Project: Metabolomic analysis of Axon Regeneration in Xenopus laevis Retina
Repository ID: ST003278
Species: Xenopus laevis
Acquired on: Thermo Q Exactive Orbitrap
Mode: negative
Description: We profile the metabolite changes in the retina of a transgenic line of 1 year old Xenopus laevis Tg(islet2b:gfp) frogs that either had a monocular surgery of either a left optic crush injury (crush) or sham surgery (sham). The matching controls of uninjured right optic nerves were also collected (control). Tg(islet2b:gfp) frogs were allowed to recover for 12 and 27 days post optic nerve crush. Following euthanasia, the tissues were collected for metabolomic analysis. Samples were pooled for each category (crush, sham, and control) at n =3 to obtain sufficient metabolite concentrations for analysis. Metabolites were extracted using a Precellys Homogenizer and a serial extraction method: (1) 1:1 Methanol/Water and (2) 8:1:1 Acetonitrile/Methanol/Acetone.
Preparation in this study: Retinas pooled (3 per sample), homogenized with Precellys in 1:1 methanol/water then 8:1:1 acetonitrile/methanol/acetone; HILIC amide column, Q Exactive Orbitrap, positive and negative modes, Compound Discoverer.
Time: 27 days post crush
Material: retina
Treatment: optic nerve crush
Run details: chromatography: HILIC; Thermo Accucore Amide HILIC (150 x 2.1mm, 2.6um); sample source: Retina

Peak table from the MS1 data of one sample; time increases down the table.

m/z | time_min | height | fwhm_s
194.103 | 4.51 | 1.9e3 | 14
191.855 | 4.51 | 1.7e3 | 21
180.972 | 4.57 | 2.4e4 | 5
180.899 | 4.57 | 1.6e4 | 8
128.958 | 4.57 | 1.2e4 | 6
104.953 | 4.57 | 4.7e3 | 6
267.848 | 4.57 | 2.6e3 | 14
87.717 | 4.57 | 2.4e3 | 12
257.919 | 4.57 | 1.9e3 | 14
184.886 | 4.57 | 1.8e3 | 6
789.453 | 4.67 | 1.6e3 | 12
128.958 | 4.69 | 8.4e3 | 4
218.093 | 4.69 | 7.8e3 | 20
107.993 | 4.69 | 5.7e3 | 7
157.862 | 4.69 | 3.2e3 | 9
138.859 | 4.69 | 2.1e3 | 9
228.994 | 4.69 | 2.0e3 | 12
125.883 | 4.69 | 2.0e3 | 8
162.834 | 4.69 | 1.6e3 | 6
87.718 | 4.69 | 1.6e3 | 22
193.815 | 4.71 | 2.4e4 | 4
179.902 | 4.71 | 1.2e4 | 5
187.860 | 4.71 | 1.2e4 | 9
219.855 | 4.71 | 9.8e3 | 9
104.953 | 4.71 | 5.7e3 | 5
137.008 | 4.71 | 5.2e3 | 6
217.865 | 4.71 | 3.5e3 | 23
160.837 | 4.71 | 2.7e3 | 8
184.886 | 4.71 | 1.9e3 | 6
305.776 | 4.71 | 1.5e3 | 41
158.846 | 4.72 | 3.2e4 | 5
82.953 | 4.72 | 2.3e4 | 6
180.972 | 4.72 | 2.0e4 | 7
92.927 | 4.72 | 1.9e4 | 5
169.873 | 4.72 | 1.9e4 | 9
92.006 | 4.72 | 1.8e4 | 7
94.924 | 4.72 | 1.5e4 | 5
174.955 | 4.72 | 1.3e4 | 9
171.870 | 4.72 | 1.3e4 | 9
93.007 | 4.72 | 8.1e3 | 5
158.978 | 4.72 | 5.5e3 | 10
91.004 | 4.72 | 4.8e3 | 4
96.959 | 4.72 | 4.7e3 | 6
116.003 | 4.72 | 4.0e3 | 4
162.835 | 4.72 | 3.4e3 | 5
192.928 | 4.72 | 2.9e3 | 12
70.945 | 4.72 | 2.9e3 | 8
154.898 | 4.72 | 2.6e3 | 12
242.943 | 4.72 | 2.5e3 | 17
118.000 | 4.72 | 2.3e3 | 18
156.895 | 4.72 | 2.2e3 | 6
72.942 | 4.72 | 2.2e3 | 22
81.977 | 4.72 | 2.0e3 | 5
110.898 | 4.72 | 2.0e3 | 10
87.716 | 4.72 | 2.0e3 | 10
174.045 | 4.72 | 2.0e3 | 6
208.837 | 4.72 | 1.9e3 | 21
96.921 | 4.72 | 1.7e3 | 9
287.715 | 4.72 | 1.7e3 | 18
125.872 | 4.72 | 1.6e3 | 21
128.998 | 4.72 | 1.6e3 | 8
240.929 | 4.72 | 1.5e3 | 7
249.887 | 4.72 | 1.5e3 | 18
158.990 | 4.74 | 1.9e4 | 12
87.716 | 4.74 | 1.9e3 | 7
173.867 | 4.74 | 1.5e3 | 21
248.960 | 4.76 | 1.4e4 | 8
264.935 | 4.76 | 3.6e3 | 4
104.953 | 4.76 | 3.3e3 | 7
211.830 | 4.76 | 2.3e3 | 13
168.875 | 4.76 | 2.1e3 | 8
332.922 | 4.76 | 2.0e3 | 8
127.000 | 4.76 | 1.7e3 | 6
228.903 | 4.76 | 1.6e3 | 8
159.844 | 4.78 | 3.4e4 | 7
170.870 | 4.78 | 3.0e4 | 9
193.815 | 4.78 | 3.0e4 | 4
190.928 | 4.78 | 2.9e4 | 8
259.816 | 4.78 | 2.4e4 | 7
180.899 | 4.78 | 2.2e4 | 7
134.864 | 4.78 | 2.1e4 | 5
172.867 | 4.78 | 1.8e4 | 9
189.931 | 4.78 | 1.4e4 | 8
441.681 | 4.78 | 1.4e4 | 4
179.902 | 4.78 | 1.3e4 | 4
439.684 | 4.78 | 1.3e4 | 4
136.862 | 4.78 | 1.2e4 | 9
182.896 | 4.78 | 8.2e3 | 4
443.678 | 4.78 | 7.9e3 | 4
316.948 | 4.78 | 7.4e3 | 8
126.880 | 4.78 | 6.3e3 | 8
469.712 | 4.78 | 5.3e3 | 5
181.899 | 4.78 | 5.0e3 | 8
437.687 | 4.78 | 5.0e3 | 4
261.813 | 4.78 | 4.6e3 | 8
136.909 | 4.78 | 4.6e3 | 7
215.868 | 4.78 | 4.3e3 | 12
253.827 | 4.78 | 4.3e3 | 8
203.844 | 4.78 | 4.3e3 | 14
413.650 | 4.78 | 4.2e3 | 3
248.887 | 4.78 | 4.2e3 | 13
204.944 | 4.78 | 4.2e3 | 5
231.931 | 4.78 | 4.1e3 | 9
258.819 | 4.78 | 4.1e3 | 8
136.861 | 4.78 | 4.0e3 | 9
174.864 | 4.78 | 3.7e3 | 9
123.901 | 4.78 | 3.7e3 | 9
145.941 | 4.78 | 3.6e3 | 8
150.886 | 4.78 | 3.6e3 | 8
256.822 | 4.78 | 3.6e3 | 8
128.877 | 4.78 | 3.5e3 | 7
119.946 | 4.78 | 3.1e3 | 12
471.710 | 4.78 | 3.1e3 | 9
415.647 | 4.78 | 3.1e3 | 4
229.829 | 4.78 | 2.9e3 | 7
218.800 | 4.78 | 2.9e3 | 8
220.797 | 4.78 | 2.8e3 | 8
789.443 | 4.78 | 2.8e3 | 19
235.926 | 4.78 | 2.7e3 | 8
179.841 | 4.78 | 2.5e3 | 6
140.912 | 4.78 | 2.3e3 | 8
166.923 | 4.78 | 2.2e3 | 13
249.942 | 4.78 | 1.9e3 | 8
148.006 | 4.78 | 1.5e3 | 15
219.845 | 4.78 | 1.5e3 | 5
294.982 | 4.83 | 1.7e3 | 28
190.928 | 4.90 | 1.8e4 | 4
150.886 | 4.90 | 5.0e3 | 8
194.915 | 4.90 | 1.6e3 | 30
163.839 | 4.91 | 2.1e4 | 8
259.816 | 4.91 | 1.7e4 | 5
439.684 | 4.91 | 7.8e3 | 5
162.842 | 4.91 | 5.1e3 | 8
469.713 | 4.91 | 3.0e3 | 8
244.096 | 4.91 | 2.6e3 | 9
180.972 | 4.93 | 3.6e4 | 5
92.927 | 4.93 | 2.3e4 | 6
102.956 | 4.93 | 2.3e4 | 4
180.899 | 4.93 | 2.2e4 | 4
248.960 | 4.93 | 2.2e4 | 5
92.006 | 4.93 | 1.7e4 | 6
219.855 | 4.93 | 1.5e4 | 5
94.924 | 4.93 | 1.5e4 | 6
189.931 | 4.93 | 1.4e4 | 7
221.852 | 4.93 | 1.3e4 | 8
187.860 | 4.93 | 1.0e4 | 6
170.943 | 4.93 | 9.8e3 | 6
137.008 | 4.93 | 9.8e3 | 6
105.018 | 4.93 | 9.5e3 | 6
316.948 | 4.93 | 9.2e3 | 7
441.681 | 4.93 | 8.2e3 | 6
265.851 | 4.93 | 6.5e3 | 10
223.849 | 4.93 | 5.8e3 | 5
146.938 | 4.93 | 5.2e3 | 7
267.848 | 4.93 | 4.9e3 | 7
136.909 | 4.93 | 4.8e3 | 6
443.678 | 4.93 | 4.8e3 | 7
238.932 | 4.93 | 4.3e3 | 7
384.936 | 4.93 | 4.2e3 | 17
237.861 | 4.93 | 3.8e3 | 21
437.688 | 4.93 | 3.8e3 | 5
118.930 | 4.93 | 3.8e3 | 7
220.797 | 4.93 | 3.6e3 | 5
96.921 | 4.93 | 3.5e3 | 5
196.946 | 4.93 | 3.4e3 | 8
127.000 | 4.93 | 3.3e3 | 4
413.650 | 4.93 | 3.3e3 | 6
258.819 | 4.93 | 3.3e3 | 6
258.916 | 4.93 | 3.2e3 | 5
231.931 | 4.93 | 3.1e3 | 8
306.919 | 4.93 | 3.1e3 | 8
129.975 | 4.93 | 3.1e3 | 10
332.922 | 4.93 | 3.0e3 | 15
204.944 | 4.93 | 3.0e3 | 7
467.715 | 4.93 | 2.9e3 | 7
256.822 | 4.93 | 2.9e3 | 7
239.858 | 4.93 | 2.8e3 | 9
172.941 | 4.93 | 2.8e3 | 8
162.912 | 4.93 | 2.4e3 | 9
452.923 | 4.93 | 2.3e3 | 7
219.845 | 4.93 | 2.2e3 | 6
228.903 | 4.93 | 2.2e3 | 6
125.883 | 4.93 | 2.0e3 | 5
87.717 | 4.93 | 1.9e3 | 13
229.829 | 4.93 | 1.8e3 | 6
182.899 | 4.93 | 1.7e3 | 7
218.800 | 4.93 | 1.7e3 | 6
249.942 | 4.93 | 1.6e3 | 8
250.884 | 4.93 | 1.6e3 | 17
154.880 | 4.93 | 1.6e3 | 6
203.947 | 4.93 | 1.6e3 | 5
186.103 | 4.93 | 1.5e3 | 13
158.990 | 4.95 | 1.4e4 | 15
247.890 | 4.95 | 2.7e3 | 28
87.716 | 4.97 | 1.5e3 | 42
162.842 | 4.98 | 2.0e3 | 4
238.858 | 4.98 | 1.9e3 | 21
87.718 | 5.00 | 1.8e3 | 8
92.927 | 5.07 | 1.4e4 | 7
102.956 | 5.07 | 1.4e4 | 5
219.855 | 5.07 | 7.0e3 | 7
158.846 | 5.09 | 2.1e4 | 5
132.867 | 5.09 | 1.9e4 | 6
94.924 | 5.09 | 7.4e3 | 7
105.018 | 5.09 | 6.3e3 | 7
441.681 | 5.09 | 3.1e3 | 5
127.000 | 5.09 | 2.1e3 | 5
255.822 | 5.12 | 2.9e4 | 7
201.802 | 5.12 | 2.8e4 | 7
161.841 | 5.12 | 1.8e4 | 7
134.864 | 5.12 | 1.2e4 | 9
150.886 | 5.12 | 3.8e3 | 6
152.883 | 5.12 | 3.7e3 | 7
146.938 | 5.12 | 2.4e3 | 5
119.946 | 5.12 | 2.0e3 | 5
204.944 | 5.12 | 1.9e3 | 7
253.827 | 5.12 | 1.9e3 | 5
789.408 | 5.12 | 1.7e3 | 14
257.819 | 5.14 | 2.8e4 | 7
128.958 | 5.14 | 1.7e4 | 7
180.899 | 5.14 | 1.4e4 | 6
166.832 | 5.14 | 1.3e4 | 7
172.867 | 5.14 | 1.2e4 | 7
259.816 | 5.14 | 9.1e3 | 7
108.901 | 5.14 | 7.0e3 | 8
189.931 | 5.14 | 6.2e3 | 7
182.896 | 5.14 | 4.8e3 | 7
87.710 | 5.18 | 1.6e3 | 13
180.972 | 5.26 | 2.8e4 | 4
118.930 | 5.26 | 2.7e4 | 7
132.867 | 5.26 | 2.5e4 | 6
199.804 | 5.26 | 2.1e4 | 4
110.898 | 5.26 | 1.0e4 | 4
316.948 | 5.26 | 9.7e3 | 4
120.927 | 5.26 | 9.5e3 | 12
137.008 | 5.26 | 6.8e3 | 6
182.896 | 5.26 | 5.9e3 | 5
126.880 | 5.26 | 3.7e3 | 13
136.909 | 5.26 | 2.5e3 | 6
162.835 | 5.26 | 2.3e3 | 10
270.880 | 5.26 | 1.9e3 | 14
182.834 | 5.26 | 1.8e3 | 8
162.912 | 5.26 | 1.7e3 | 9
134.864 | 5.28 | 7.4e3 | 4
134.864 | 5.32 | 1.6e4 | 10
105.018 | 5.32 | 9.1e3 | 4
123.901 | 5.33 | 2.8e3 | 15
184.886 | 5.33 | 1.9e3 | 12
87.715 | 5.33 | 1.6e3 | 10
102.956 | 5.35 | 2.9e4 | 5
180.972 | 5.35 | 2.8e4 | 6
132.867 | 5.35 | 2.7e4 | 5
170.870 | 5.35 | 2.5e4 | 6
190.928 | 5.35 | 2.5e4 | 7
158.846 | 5.35 | 2.3e4 | 7
248.960 | 5.35 | 1.6e4 | 6
92.927 | 5.35 | 1.5e4 | 6
180.899 | 5.35 | 1.5e4 | 7
172.867 | 5.35 | 1.4e4 | 6
134.865 | 5.35 | 1.3e4 | 7
196.946 | 5.35 | 1.1e4 | 7
82.953 | 5.35 | 1.1e4 | 6
166.832 | 5.35 | 1.1e4 | 8
104.953 | 5.35 | 1.0e4 | 5
189.931 | 5.35 | 1.0e4 | 5
136.862 | 5.35 | 8.6e3 | 6
170.943 | 5.35 | 7.8e3 | 8
94.924 | 5.35 | 7.4e3 | 7
186.918 | 5.35 | 6.4e3 | 12
212.921 | 5.35 | 5.8e3 | 8
264.935 | 5.35 | 5.7e3 | 7
130.957 | 5.35 | 5.4e3 | 10
384.936 | 5.35 | 4.7e3 | 5
171.870 | 5.35 | 4.4e3 | 6
202.892 | 5.35 | 4.0e3 | 9
201.802 | 5.35 | 4.0e3 | 8
84.950 | 5.35 | 3.7e3 | 12
264.861 | 5.35 | 3.6e3 | 7
204.944 | 5.35 | 3.6e3 | 6
176.889 | 5.35 | 3.3e3 | 12
238.932 | 5.35 | 3.3e3 | 5
258.916 | 5.35 | 3.2e3 | 13
166.860 | 5.35 | 3.2e3 | 5
136.861 | 5.35 | 3.0e3 | 10
254.906 | 5.35 | 3.0e3 | 13
332.922 | 5.35 | 2.9e3 | 9
129.975 | 5.35 | 2.8e3 | 12
188.915 | 5.35 | 2.8e3 | 9
192.863 | 5.35 | 2.5e3 | 12
107.993 | 5.35 | 2.5e3 | 13
194.860 | 5.35 | 2.4e3 | 5
330.964 | 5.35 | 2.0e3 | 8
280.908 | 5.35 | 2.0e3 | 10
87.716 | 5.35 | 2.0e3 | 8
265.851 | 5.35 | 2.0e3 | 5
178.886 | 5.35 | 1.7e3 | 8
260.851 | 5.35 | 1.7e3 | 12
120.928 | 5.35 | 1.7e3 | 12
112.895 | 5.35 | 1.7e3 | 10
94.989 | 5.35 | 1.7e3 | 8
235.926 | 5.35 | 1.6e3 | 7
125.898 | 5.35 | 1.5e3 | 7
180.899 | 5.39 | 1.0e4 | 3
789.423 | 5.39 | 1.5e3 | 6
164.835 | 5.47 | 2.8e4 | 4
82.971 | 5.47 | 1.5e4 | 4
158.846 | 5.47 | 5.5e3 | 4
82.953 | 5.47 | 4.7e3 | 4
218.093 | 5.49 | 3.2e3 | 5
102.956 | 5.54 | 2.1e4 | 3
180.972 | 5.54 | 1.9e4 | 3
92.006 | 5.54 | 9.6e3 | 7
87.718 | 5.54 | 1.6e3 | 25
130.957 | 5.54 | 1.6e3 | 8
134.864 | 5.56 | 5.1e3 | 6
172.867 | 5.56 | 3.7e3 | 13
136.862 | 5.56 | 2.3e3 | 7
204.944 | 5.56 | 1.5e3 | 12
172.087 | 5.60 | 2.5e4 | 3
102.956 | 5.60 | 2.2e4 | 3
248.960 | 5.60 | 2.0e4 | 5
124.006 | 5.60 | 1.9e4 | 5
128.959 | 5.60 | 1.9e4 | 6
221.053 | 5.60 | 1.8e4 | 6
105.018 | 5.60 | 1.3e4 | 5
316.948 | 5.60 | 8.8e3 | 5
170.943 | 5.60 | 8.7e3 | 6
196.946 | 5.60 | 7.7e3 | 6
104.953 | 5.60 | 7.6e3 | 4
264.935 | 5.60 | 5.1e3 | 6
127.000 | 5.60 | 5.1e3 | 5
223.050 | 5.60 | 5.0e3 | 8
137.008 | 5.60 | 3.7e3 | 12
299.069 | 5.60 | 3.4e3 | 18
134.865 | 5.60 | 3.2e3 | 7
93.007 | 5.60 | 3.0e3 | 10
181.965 | 5.60 | 2.6e3 | 7
228.903 | 5.60 | 2.4e3 | 5
129.975 | 5.60 | 2.2e3 | 9
119.034 | 5.60 | 2.2e3 | 7
160.915 | 5.60 | 2.0e3 | 8
452.923 | 5.60 | 1.9e3 | 7
87.720 | 5.60 | 1.5e3 | 12
231.081 | 5.61 | 1.4e4 | 7
238.932 | 5.61 | 8.0e3 | 9
225.061 | 5.61 | 4.5e3 | 7
384.936 | 5.61 | 4.4e3 | 5
191.994 | 5.61 | 4.3e3 | 6
258.916 | 5.61 | 3.8e3 | 9
332.922 | 5.61 | 3.7e3 | 8
215.032 | 5.61 | 3.7e3 | 9
185.076 | 5.61 | 3.6e3 | 6
296.890 | 5.61 | 2.2e3 | 8
217.030 | 5.61 | 2.1e3 | 8
326.904 | 5.61 | 1.9e3 | 6
400.910 | 5.61 | 1.6e3 | 5
102.956 | 5.77 | 1.4e4 | 3
231.081 | 5.77 | 1.3e4 | 9
80.974 | 5.77 | 1.2e4 | 3
196.946 | 5.77 | 7.3e3 | 9
104.953 | 5.77 | 5.2e3 | 8
82.971 | 5.77 | 4.4e3 | 8
132.867 | 5.77 | 4.3e3 | 5
137.008 | 5.77 | 3.4e3 | 7
114.989 | 5.77 | 2.3e3 | 7
400.910 | 5.77 | 2.0e3 | 6
789.452 | 5.77 | 1.9e3 | 7
162.838 | 5.82 | 1.4e4 | 8
190.928 | 5.82 | 7.8e3 | 8
164.835 | 5.82 | 4.8e3 | 9
191.994 | 5.82 | 4.4e3 | 9
189.931 | 5.82 | 4.0e3 | 9
258.916 | 5.82 | 3.8e3 | 6
225.061 | 5.82 | 3.6e3 | 6
160.915 | 5.82 | 2.9e3 | 5
326.904 | 5.82 | 1.9e3 | 6
298.888 | 5.82 | 1.9e3 | 5
248.960 | 5.84 | 2.6e4 | 8
128.958 | 5.84 | 1.8e4 | 7
124.006 | 5.84 | 1.6e4 | 8
170.943 | 5.84 | 1.3e4 | 8
221.053 | 5.84 | 1.2e4 | 8
316.948 | 5.84 | 1.0e4 | 8
238.932 | 5.84 | 1.0e4 | 5
127.000 | 5.84 | 5.5e3 | 4
306.919 | 5.84 | 5.0e3 | 8
384.936 | 5.84 | 4.9e3 | 8
332.922 | 5.84 | 4.2e3 | 10
254.906 | 5.84 | 2.4e3 | 5
134.865 | 5.84 | 2.1e3 | 5
129.975 | 5.84 | 1.9e3 | 6
105.018 | 5.86 | 5.8e3 | 4
789.481 | 5.91 | 1.8e3 | 10
82.971 | 5.93 | 8.2e3 | 4
158.990 | 5.93 | 2.6e3 | 4
254.906 | 5.94 | 3.2e3 | 6
172.087 | 5.96 | 2.9e4 | 7
128.958 | 5.96 | 2.4e4 | 6
162.838 | 5.96 | 2.4e4 | 7
170.943 | 5.96 | 2.1e4 | 7
